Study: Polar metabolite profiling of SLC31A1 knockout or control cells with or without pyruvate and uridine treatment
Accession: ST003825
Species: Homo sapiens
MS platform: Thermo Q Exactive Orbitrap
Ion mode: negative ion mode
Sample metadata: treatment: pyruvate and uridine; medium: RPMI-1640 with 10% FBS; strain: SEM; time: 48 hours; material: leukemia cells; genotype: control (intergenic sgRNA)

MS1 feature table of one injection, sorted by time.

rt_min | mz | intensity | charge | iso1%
17.86 | 632.851 | 9.0e4 | - | -
17.86 | 140.978 | 1.5e6 | - | -
17.86 | 226.018 | 1.4e6 | 1 | 13
17.86 | 507.835 | 9.7e5 | 1 | 46
17.86 | 256.927 | 8.2e5 | - | -
17.86 | 719.266 | 6.2e5 | - | -
17.86 | 950.693 | 6.1e5 | - | -
17.86 | 732.094 | 5.8e5 | - | -
17.86 | 162.966 | 5.7e5 | - | -
17.86 | 547.828 | 5.7e5 | - | -
17.86 | 163.994 | 5.4e5 | - | -
17.86 | 375.923 | 5.2e5 | - | -
17.86 | 156.955 | 3.9e5 | - | -
17.86 | 826.734 | 3.2e5 | - | -
17.86 | 162.969 | 2.3e5 | - | -
17.86 | 294.918 | 2.2e5 | - | -
17.86 | 271.946 | 2.0e5 | - | -
17.86 | 229.026 | 2.0e5 | - | -
17.86 | 73.978 | 1.9e5 | - | -
17.86 | 420.864 | 1.9e5 | - | -
17.86 | 230.947 | 1.9e5 | - | -
17.86 | 825.397 | 1.6e5 | - | -
17.86 | 138.999 | 1.6e5 | - | -
17.86 | 228.842 | 1.5e5 | - | -
17.86 | 372.894 | 1.5e5 | - | -
17.86 | 394.853 | 1.1e5 | - | -
17.86 | 82.086 | 1.1e5 | - | -
17.86 | 178.992 | 1.0e5 | - | -
17.86 | 396.962 | 8.6e4 | - | -
17.88 | 294.869 | 1.9e5 | - | -
17.88 | 347.843 | 8.5e4 | - | -
17.89 | 767.418 | 7.0e5 | - | -
17.89 | 686.281 | 6.0e5 | 2 | 61
17.89 | 468.855 | 4.2e5 | - | -
17.89 | 134.973 | 3.5e5 | - | -
17.89 | 707.774 | 3.3e5 | - | -
17.89 | 165.973 | 2.7e5 | - | -
17.89 | 813.739 | 2.4e5 | - | -
17.89 | 692.786 | 2.3e5 | - | -
17.89 | 354.860 | 1.9e5 | - | -
